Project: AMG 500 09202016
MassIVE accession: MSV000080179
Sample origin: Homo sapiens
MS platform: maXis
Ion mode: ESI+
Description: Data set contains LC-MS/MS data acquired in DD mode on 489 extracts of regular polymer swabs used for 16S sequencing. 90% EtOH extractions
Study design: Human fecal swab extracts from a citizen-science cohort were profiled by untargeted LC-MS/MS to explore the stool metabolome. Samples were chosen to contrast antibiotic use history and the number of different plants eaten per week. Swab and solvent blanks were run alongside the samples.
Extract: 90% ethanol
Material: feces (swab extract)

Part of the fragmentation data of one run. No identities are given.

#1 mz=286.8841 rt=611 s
90.947,13 118.940,14 124.092,14 128.871,17 133.972,24
141.983,16 165.110,16 166.106,14 180.891,15 197.892,14
198.900,16 200.881,20 202.072,16 206.883,15 208.883,46
213.890,26 215.900,26 223.896,14 224.899,67 226.893,97
228.892,20 233.904,16 237.885,17 238.923,26 238.995,14
252.891,24 254.893,31 261.895,26 262.877,47 264.874,15
264.924,14 266.915,18 280.893,22 281.889,41 282.885,100
284.881,25

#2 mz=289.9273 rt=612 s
121.101,21 124.080,15 151.902,17 153.034,16 172.870,17
176.885,20 189.879,19 191.871,20 193.850,17 195.933,20
200.861,16 202.103,22 204.878,67 208.882,24 214.888,22
215.908,25 217.903,17 219.870,20 222.890,54 222.923,19
226.894,97 238.911,20 246.869,17 248.900,23 262.895,20
264.892,26 265.902,22 266.876,24 266.910,35 281.893,20
282.879,59 283.882,100 283.918,16 284.888,37 285.886,35
286.882,25

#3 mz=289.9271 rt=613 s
81.071,9 84.960,9 110.072,12 113.866,9 120.961,9
124.087,21 139.988,9 143.095,24 156.866,11 162.924,10
166.117,12 172.859,9 183.174,9 189.867,9 192.908,14
196.889,14 198.900,29 200.872,16 208.879,13 210.922,11
217.906,15 222.889,12 226.894,100 244.903,9 244.978,10
248.903,9 253.887,10 254.894,31 264.871,33 265.908,34
266.915,12 267.051,10 267.840,9 282.887,34 283.883,28
284.883,13

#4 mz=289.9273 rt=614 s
84.958,33 92.941,17 110.069,12 113.973,12 115.958,43
128.895,16 131.976,12 133.969,28 143.881,17 146.903,11
157.891,12 165.113,14 166.100,15 171.874,11 179.870,12
179.885,14 180.886,11 184.883,16 190.874,54 198.894,18
200.900,11 201.859,11 202.106,13 214.867,11 220.906,11
226.892,100 227.198,10 239.920,12 245.970,20 265.898,12
265.971,14 266.097,10 266.911,32 276.922,11 282.883,76
283.883,20

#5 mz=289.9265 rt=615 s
113.963,7 115.958,15 116.972,6 133.969,15 135.985,6
151.983,11 166.100,5 172.860,11 173.861,6 174.901,15
180.889,10 190.872,13 196.887,7 198.902,6 208.885,28
213.035,5 215.904,15 218.862,8 220.907,6 221.908,7
226.893,100 227.861,5 228.937,6 243.147,5 244.910,8
245.966,6 246.857,6 248.898,7 254.085,6 260.905,5
264.874,11 269.061,5 271.890,7 282.885,26 283.914,5
284.920,10

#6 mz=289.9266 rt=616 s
115.957,10 123.113,9 133.970,12 146.884,9 162.876,8
162.931,10 172.875,9 180.886,16 190.875,39 196.882,12
204.887,8 208.895,8 209.885,15 209.951,14 210.921,11
214.896,8 215.900,16 216.869,8 225.954,14 226.894,100
227.898,10 236.876,10 244.143,8 244.906,12 245.082,9
245.971,20 249.943,10 254.068,8 254.889,21 255.889,12
265.881,9 266.897,8 267.906,11 278.894,8 282.881,42
284.904,11

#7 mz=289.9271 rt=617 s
81.072,8 82.959,8 106.964,7 110.070,7 115.960,24
116.973,7 118.940,13 133.969,29 164.892,21 165.973,8
168.031,7 179.879,11 180.889,20 189.877,8 190.872,30
196.861,7 196.882,12 197.885,14 200.865,12 208.881,36
215.902,38 216.892,7 218.877,10 225.960,8 226.895,100
227.204,17 227.899,9 246.861,7 248.906,13 254.889,21
264.867,14 266.913,8 277.903,8 282.885,60 283.889,19
284.927,10

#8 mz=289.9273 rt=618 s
84.962,7 115.958,9 128.933,7 131.975,12 133.971,9
136.971,6 146.884,7 151.980,9 172.863,14 179.884,11
180.888,17 190.866,15 197.885,9 198.896,10 201.878,6
204.862,6 208.885,33 216.942,8 219.867,8 222.892,8
226.892,100 227.125,7 227.204,7 227.888,7 228.897,7
230.885,6 254.887,46 255.890,10 264.866,9 269.080,6
272.247,6 278.911,6 280.818,7 282.884,57 283.878,9
284.877,10

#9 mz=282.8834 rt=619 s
83.085,19 89.062,11 97.068,13 101.058,10 131.974,15
132.029,16 153.126,11 159.967,13 160.976,8 167.047,10
180.887,12 182.958,8 208.012,8 208.885,47 209.945,10
210.906,12 211.941,16 213.850,14 214.010,9 224.904,9
226.893,48 231.904,23 232.907,9 236.879,43 247.238,9
248.866,8 249.914,32 253.882,17 254.895,13 257.900,13
258.083,15 259.894,100 264.867,8 276.881,9 281.206,10
282.885,19

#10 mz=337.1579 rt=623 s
82.955,13 126.983,13 138.982,14 150.973,14 155.018,19
165.007,12 173.037,13 192.066,15 196.017,13 208.883,27
213.015,20 226.895,25 230.054,14 253.102,12 268.860,24
271.098,14 271.862,14 273.120,13 283.098,18 285.876,14
289.131,13 289.875,16 290.125,26 291.125,99 296.844,18
309.129,92 310.135,17 310.871,16 313.082,13 314.141,100
314.859,16 315.862,19 316.134,18 332.154,17 332.867,18
335.171,88

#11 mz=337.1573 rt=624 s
133.000,16 134.992,14 140.999,14 155.010,11 165.038,11
172.995,12 185.025,11 186.935,11 200.868,13 201.037,15
226.897,34 232.068,11 243.070,17 249.046,11 250.859,15
252.847,13 268.861,11 269.106,15 269.858,12 271.099,20
271.863,21 273.112,28 287.831,11 289.123,15 291.128,75
291.881,15 292.130,26 309.138,100 314.140,60 314.853,15
315.140,14 330.811,12 330.877,12 332.867,38 333.153,15
335.167,85

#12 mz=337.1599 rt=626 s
85.101,12 113.963,11 140.999,19 151.021,21 165.001,12
165.038,11 165.972,14 165.994,13 166.978,15 167.148,11
173.997,15 174.997,13 183.051,12 187.003,11 190.870,12
191.020,16 226.895,16 267.867,18 269.092,30 271.098,41
273.111,15 285.140,11 289.130,11 289.881,18 290.876,12
291.126,100 291.873,28 292.882,21 308.814,12 309.137,55
314.144,82 315.150,27 332.155,25 333.149,21 334.157,11
335.166,54

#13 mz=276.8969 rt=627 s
85.101,10 99.984,10 115.954,10 117.998,23 129.879,14
144.108,15 159.972,18 163.026,10 165.002,10 181.895,15
201.926,12 211.984,12 213.897,14 213.921,29 215.901,12
217.865,10 218.880,11 226.889,13 229.993,15 231.934,16
235.861,13 241.881,29 241.941,16 249.897,10 249.955,12
252.951,12 253.010,21 253.881,100 254.890,14 254.947,12
257.211,10 264.909,10 265.888,11 269.904,15 271.862,14
271.901,13

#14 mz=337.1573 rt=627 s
128.997,9 146.981,15 151.999,9 153.004,12 160.986,8
165.034,14 167.030,10 185.005,10 215.032,9 226.891,10
227.035,8 232.833,12 239.054,8 248.854,9 251.849,21
255.102,11 256.857,11 269.089,30 269.865,22 271.100,10
273.121,14 277.098,11 282.884,13 290.356,12 291.125,69
292.128,19 292.870,10 293.138,11 309.135,100 310.143,11
314.142,67 314.852,10 315.142,20 331.142,13 332.151,21
335.166,43

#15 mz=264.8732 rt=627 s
83.086,13 97.099,21 116.957,16 141.089,12 144.997,26
147.119,13 151.143,16 155.884,21 162.878,30 164.897,21
165.125,12 174.957,15 180.888,17 190.868,24 195.871,12
196.885,25 197.888,13 198.891,25 201.868,11 208.887,42
213.886,14 215.897,28 216.936,14 219.875,12 223.870,21
225.885,28 226.895,100 230.938,18 235.058,13 239.943,20
241.046,12 242.178,13 242.965,12 246.867,14 254.887,95
261.910,14

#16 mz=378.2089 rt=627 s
108.956,8 132.998,9 147.005,6 151.020,10 164.994,6
168.018,6 171.008,6 191.003,7 192.013,6 193.067,6
201.022,6 227.202,10 246.812,8 252.077,6 255.073,13
283.099,6 288.877,7 295.094,7 304.844,7 308.783,7
313.142,6 314.149,14 332.818,6 332.861,10 333.162,11
335.165,52 336.175,9 336.806,11 337.175,9 353.176,13
353.193,11 353.808,6 355.192,100 356.194,26 357.165,6
375.215,6

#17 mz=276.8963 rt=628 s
84.956,11 131.971,8 145.018,8 171.138,12 173.867,12
177.858,11 180.885,35 188.943,11 191.036,9 191.875,17
197.901,14 198.901,9 200.969,10 203.086,8 208.005,15
210.952,10 213.885,32 213.929,18 215.907,9 217.849,9
226.902,44 229.902,10 229.942,18 229.995,25 231.895,13
249.040,10 251.885,15 253.881,100 254.019,15 254.889,18
259.850,9 265.986,12 266.904,10 270.856,14 275.266,10
276.898,61

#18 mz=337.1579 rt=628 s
138.985,12 140.999,31 148.989,17 151.020,15 155.017,16
160.990,13 165.000,22 177.992,11 179.051,31 185.077,10
188.921,12 197.899,10 198.970,10 226.893,12 228.878,11
248.847,14 252.085,11 252.860,20 257.077,15 258.870,12
269.086,15 269.862,24 271.099,20 271.866,21 288.878,11
289.128,11 289.878,36 291.125,99 309.132,46 311.107,13
311.877,14 312.141,13 314.138,100 314.853,20 330.843,11
335.166,34

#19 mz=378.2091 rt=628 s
130.981,6 138.984,13 141.001,12 144.993,11 146.989,12
155.016,11 162.969,9 165.005,8 169.030,8 179.052,9
190.877,7 192.056,8 197.999,6 202.020,8 226.897,7
239.062,6 283.107,9 291.125,15 314.142,14 315.141,10
331.131,9 332.866,11 333.149,14 335.168,75 336.165,30
336.805,14 337.184,17 338.185,7 351.182,7 353.172,10
354.163,7 354.823,9 355.192,100 355.852,7 356.198,22
357.206,7

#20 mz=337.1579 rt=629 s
134.991,16 140.997,12 146.989,12 147.018,11 156.998,10
171.050,10 182.034,14 190.883,11 201.027,14 218.871,14
219.005,10 234.843,17 240.866,20 241.044,10 243.068,10
253.089,12 255.105,18 260.854,13 270.093,17 271.090,12
271.871,17 273.867,19 274.917,10 283.103,15 291.128,75
292.118,12 293.073,10 307.133,14 309.135,67 310.140,16
314.141,100 314.857,10 324.826,10 332.833,10 333.147,10
335.161,42

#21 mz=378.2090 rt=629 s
84.959,10 134.993,7 152.993,6 157.987,6 169.037,11
187.008,8 223.045,8 226.856,8 226.893,9 256.840,6
271.094,15 280.867,7 291.124,7 302.065,6 310.158,7
311.134,7 314.142,24 314.853,13 315.142,6 332.827,6
332.871,7 333.151,7 333.169,7 335.169,51 336.178,9
336.799,10 337.187,20 338.180,7 352.841,11 353.186,23
354.811,8 355.192,100 356.195,27 356.882,7 357.203,13
375.218,13

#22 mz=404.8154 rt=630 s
165.035,16 180.886,24 197.891,20 201.865,15 205.004,14
213.884,16 226.891,45 233.798,13 246.814,28 252.823,13
255.234,17 265.836,18 272.805,14 278.810,28 282.878,19
296.808,19 297.319,21 298.824,25 300.815,20 301.836,14
302.149,15 307.820,26 308.809,17 309.813,24 314.823,17
326.813,36 332.881,17 334.806,29 335.809,15 336.803,100
337.805,25 352.813,23 353.807,25 354.814,69 369.824,15
381.796,67

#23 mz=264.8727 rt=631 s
105.044,22 109.102,17 128.870,17 137.126,20 138.907,12
145.988,16 151.978,14 154.908,13 156.876,14 161.877,12
162.875,16 163.890,13 180.885,16 190.873,22 191.040,20
194.888,14 195.875,16 198.897,43 201.018,13 201.976,18
208.886,15 213.889,15 214.887,17 215.898,28 217.890,13
226.894,100 227.897,12 233.906,13 238.889,30 245.883,13
253.001,14 253.880,26 254.888,75 255.890,12 259.048,12
264.872,23

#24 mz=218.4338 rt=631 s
100.968,51 131.977,33 160.987,47 168.994,100 170.970,31
182.976,43 186.932,39 204.867,40 206.877,42 212.985,36
213.883,32 215.924,46 216.908,56

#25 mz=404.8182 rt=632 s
146.889,18 187.003,29 207.209,16 208.884,40 209.889,17
210.923,18 216.796,18 226.892,23 236.819,21 246.807,52
251.806,23 254.821,16 254.885,27 264.825,21 276.804,17
285.816,22 286.825,21 298.828,43 305.864,17 310.825,25
312.828,27 316.830,23 319.156,26 324.827,17 336.804,100
352.820,31 354.813,61 356.324,17 358.818,17 360.308,21
360.803,19 363.790,23 365.204,17 367.803,20 381.801,52
388.788,17

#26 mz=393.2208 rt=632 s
84.957,10 116.109,15 138.987,8 149.025,18 187.905,10
188.022,8 193.065,17 203.932,9 213.027,11 215.039,9
221.025,9 226.894,10 237.056,12 257.094,18 269.082,10
272.902,11 274.830,8 286.875,8 306.121,11 307.136,11
309.159,10 323.109,8 327.164,30 328.192,12 329.175,38
339.353,12 346.134,8 347.186,100 348.191,10 350.151,9
352.202,17 362.342,11 363.196,13 365.197,15 369.207,12
370.194,13

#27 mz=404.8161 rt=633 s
138.985,10 162.885,11 206.891,10 208.884,29 215.823,9
226.893,36 244.823,10 246.820,10 254.887,13 274.800,9
288.841,10 290.847,10 296.831,14 300.829,9 302.823,19
308.805,9 309.816,15 316.796,10 316.834,19 318.796,14
319.156,30 332.815,9 334.805,21 336.805,100 337.214,14
337.810,27 352.827,16 354.814,53 355.820,10 360.188,16
363.794,16 379.801,17 381.801,66 382.806,21 385.864,10
399.812,18

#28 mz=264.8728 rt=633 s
81.068,10 113.868,11 113.962,8 121.036,14 133.974,11
144.866,13 147.008,12 147.082,10 149.098,13 154.908,8
159.965,13 164.894,9 165.038,8 174.884,12 179.053,12
179.874,18 180.893,30 181.011,8 181.888,8 189.879,9
191.001,13 197.903,12 198.897,22 201.865,14 214.895,19
218.864,16 224.901,8 225.887,11 226.893,100 235.020,14
235.981,15 239.967,11 246.860,9 254.890,34 256.923,8
264.872,33

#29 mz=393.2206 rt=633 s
146.988,9 149.022,16 151.984,13 166.978,10 174.990,9
180.887,10 188.007,13 190.043,9 192.886,10 196.901,10
203.055,10 223.001,10 234.915,11 244.830,10 255.074,15
288.828,9 303.158,10 305.117,12 309.154,9 311.157,9
312.843,15 320.336,11 327.160,23 329.178,29 330.181,14
340.831,9 345.188,22 347.191,100 348.877,9 350.879,10
363.209,10 365.199,79 366.203,33 370.205,12 371.188,12
386.855,9

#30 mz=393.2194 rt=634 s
85.104,7 90.949,7 114.132,5 140.982,5 149.023,14
161.001,5 164.998,9 172.993,7 179.053,8 189.038,5
200.894,6 227.054,5 228.222,5 239.078,8 254.888,9
273.078,5 304.095,5 307.133,7 311.171,13 325.142,23
327.160,10 328.165,6 329.175,53 330.187,20 345.192,9
347.188,100 347.654,6 348.191,23 348.882,12 349.200,9
354.187,5 365.198,57 366.196,6 367.200,9 371.193,9
372.042,6

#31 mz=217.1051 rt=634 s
95.081,12 100.988,13 113.962,30 114.966,17 127.977,5
128.927,18 129.895,12 131.974,26 132.976,12 141.957,15
149.985,13 151.003,25 154.988,35 170.987,21 174.893,15
175.962,20 179.065,17 182.087,12 184.956,12 194.940,14
194.996,14 198.187,18 203.944,15 206.915,14 217.103,100

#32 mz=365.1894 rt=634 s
87.041,13 121.971,12 134.990,11 135.978,14 136.992,12
139.018,19 180.992,13 190.883,12 220.898,11 226.892,22
276.125,13 280.822,12 281.047,11 281.119,15 297.114,26
299.850,12 301.145,24 309.810,15 316.827,21 317.160,17
318.131,13 318.171,11 319.153,100 320.158,26 321.157,11
324.926,14 329.833,11 336.797,22 337.170,26 341.181,12
342.179,17 345.113,11 347.977,12 354.808,26 357.231,15
361.194,12

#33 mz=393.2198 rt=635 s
86.976,4 131.968,5 133.012,5 144.997,4 149.021,15
152.999,5 157.020,5 167.031,7 172.983,4 177.035,5
178.973,4 219.032,4 227.201,7 230.891,5 243.054,5
256.880,6 285.077,5 307.132,8 309.151,5 325.148,15
326.152,4 327.166,13 328.167,5 329.173,30 330.178,7
336.175,6 345.199,8 347.187,100 348.189,15 348.884,6
352.174,5 363.202,5 365.199,39 365.886,5 366.201,9
370.203,7

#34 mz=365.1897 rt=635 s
106.977,7 109.101,7 117.959,7 131.976,8 140.997,9
175.003,9 178.894,8 181.058,7 199.178,8 207.033,6
208.886,6 222.856,7 225.911,7 226.897,6 260.899,9
275.148,15 282.883,12 299.130,30 300.871,6 301.144,37
305.870,6 307.155,9 308.803,11 309.810,12 317.165,16
319.156,81 320.159,36 325.036,8 333.330,6 336.795,9
337.166,100 342.114,7 342.176,24 351.325,8 352.876,7
365.194,8

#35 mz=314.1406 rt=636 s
84.959,32 110.106,17 113.965,28 122.976,17 130.983,16
133.099,16 133.972,15 134.990,15 136.906,17 145.093,17
150.982,17 152.972,21 162.877,27 165.020,18 174.900,33
179.054,16 188.012,32 191.976,16 194.909,16 202.875,16
210.859,16 212.099,18 216.818,16 230.962,16 241.863,16
248.898,66 251.841,22 266.864,19 266.910,100 267.910,17
271.104,16 272.106,17 284.919,68 291.124,32 294.847,20
309.131,32

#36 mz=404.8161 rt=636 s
81.069,18 207.886,16 226.862,15 242.912,15 243.077,19
254.892,35 262.803,35 265.823,16 271.085,16 291.805,20
297.104,16 302.825,32 306.766,15 309.824,19 314.821,32
319.148,27 324.942,15 326.761,15 326.816,20 330.851,16
334.816,27 336.805,100 337.168,24 338.861,16 341.030,19
341.993,20 351.981,17 354.818,72 356.937,20 357.348,16
358.835,23 361.829,18 379.802,24 381.802,53 382.434,16
399.812,20

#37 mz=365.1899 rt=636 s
144.998,8 146.997,9 159.969,10 162.876,10 163.970,9
171.141,12 178.963,10 190.873,12 224.861,9 236.020,9
247.849,8 248.820,11 271.101,11 275.902,9 278.909,16
279.101,18 287.849,9 294.910,10 296.874,10 296.903,17
299.132,26 301.143,19 303.837,11 318.899,10 319.158,100
320.158,33 321.148,10 336.805,17 337.165,55 338.165,36
339.222,13 339.783,10 342.171,23 343.147,10 351.976,12
354.812,13

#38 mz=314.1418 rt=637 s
84.959,26 106.074,12 111.081,10 131.090,16 135.118,18
151.982,12 155.009,17 163.886,12 165.000,11 166.977,12
174.898,33 181.028,14 181.125,11 185.031,11 192.907,35
193.161,13 194.078,10 198.027,11 210.919,38 224.893,14
239.066,13 244.074,12 246.857,11 248.898,19 253.064,17
266.881,15 266.912,100 268.907,10 283.883,18 284.932,33
285.098,13 286.850,15 291.878,18 296.362,11 308.112,12
312.226,12

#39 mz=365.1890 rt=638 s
84.962,13 149.001,11 152.027,15 165.034,19 167.029,10
177.036,11 180.878,12 181.026,10 191.005,10 191.034,10
201.015,11 220.839,10 226.893,11 229.066,22 275.895,12
281.082,10 281.122,13 283.958,10 295.121,11 300.139,11
302.864,10 306.908,16 308.806,11 309.020,11 309.811,11
315.886,10 316.019,10 317.156,16 318.974,11 319.156,100
320.163,14 337.160,23 340.337,10 342.153,10 343.156,15
354.800,10

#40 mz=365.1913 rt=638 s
74.952,14 128.938,16 144.977,11 147.005,11 159.974,21
169.024,12 179.880,12 189.011,21 205.069,14 207.009,13
208.888,13 217.052,26 224.881,12 228.042,11 246.812,21
249.068,13 269.099,13 272.818,12 280.139,14 280.870,18
288.896,13 297.117,17 301.150,31 302.822,12 316.334,15
319.156,100 320.161,16 324.164,20 328.340,14 335.172,11
336.803,12 337.164,82 338.167,16 341.174,12 342.175,34
343.070,12
